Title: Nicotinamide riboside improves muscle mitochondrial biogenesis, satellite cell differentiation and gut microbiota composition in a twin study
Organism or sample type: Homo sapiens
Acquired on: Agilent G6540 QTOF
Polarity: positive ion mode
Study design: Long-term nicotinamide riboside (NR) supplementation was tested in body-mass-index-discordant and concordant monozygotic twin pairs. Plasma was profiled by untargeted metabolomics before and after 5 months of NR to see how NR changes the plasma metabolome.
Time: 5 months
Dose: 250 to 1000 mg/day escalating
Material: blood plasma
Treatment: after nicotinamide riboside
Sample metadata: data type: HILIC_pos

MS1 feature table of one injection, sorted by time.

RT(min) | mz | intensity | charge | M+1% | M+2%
1.42 | 583.255 | 6.3e2 | - | - | -
1.42 | 410.349 | 4.6e2 | - | - | -
1.43 | 987.641 | 1.9e3 | 1 | 56 | -
1.43 | 619.257 | 1.0e3 | - | - | -
1.43 | 257.113 | 8.7e2 | - | - | -
1.43 | 1561.016 | 8.5e2 | - | - | -
1.43 | 237.233 | 6.1e2 | - | - | -
1.43 | 408.330 | 4.9e2 | - | - | -
1.44 | 963.641 | 1.5e3 | - | - | -
1.44 | 1054.632 | 1.3e3 | 1 | 92 | -
1.44 | 1028.693 | 9.9e2 | - | - | -
1.44 | 1068.585 | 9.9e2 | 1 | 73 | -
1.44 | 1092.590 | 9.1e2 | - | - | -
1.44 | 794.966 | 7.9e2 | - | - | -
1.44 | 104.107 | 7.1e2 | - | - | -
1.45 | 1043.136 | 1.2e3 | - | - | -
1.45 | 782.968 | 9.9e2 | - | - | -
1.45 | 1053.626 | 8.0e2 | - | - | -
1.45 | 1532.989 | 6.5e2 | 1 | 73 | -
1.46 | 313.274 | 2.0e3 | - | - | -
1.46 | 1031.132 | 1.9e3 | 2 | 73 | -
1.46 | 523.299 | 1.3e3 | 1 | 36 | -
1.46 | 554.392 | 9.9e2 | - | - | -
1.46 | 599.439 | 9.7e2 | - | - | -
1.46 | 1539.920 | 4.5e2 | - | - | -
1.47 | 1508.990 | 1.2e3 | 1 | 108 | -
1.47 | 1266.295 | 9.0e2 | 2 | 86 | -
1.47 | 781.958 | 4.4e2 | - | - | -
1.48 | 1029.627 | 1.7e3 | 2 | 109 | -
1.48 | 770.463 | 8.0e2 | - | - | -
1.48 | 1253.905 | 7.2e2 | - | - | -
1.48 | 1082.583 | 6.7e2 | - | - | -
1.48 | 1091.594 | 4.7e2 | - | - | -
1.49 | 1011.641 | 1.1e3 | 1 | 68 | -
1.49 | 506.324 | 8.6e2 | - | - | -
1.49 | 384.774 | 6.3e2 | - | - | -
1.49 | 213.196 | 5.5e2 | - | - | -
1.49 | 476.311 | 4.2e2 | - | - | -
1.49 | 501.352 | 3.9e2 | - | - | -
1.50 | 574.314 | 9.6e2 | 1 | 42 | -
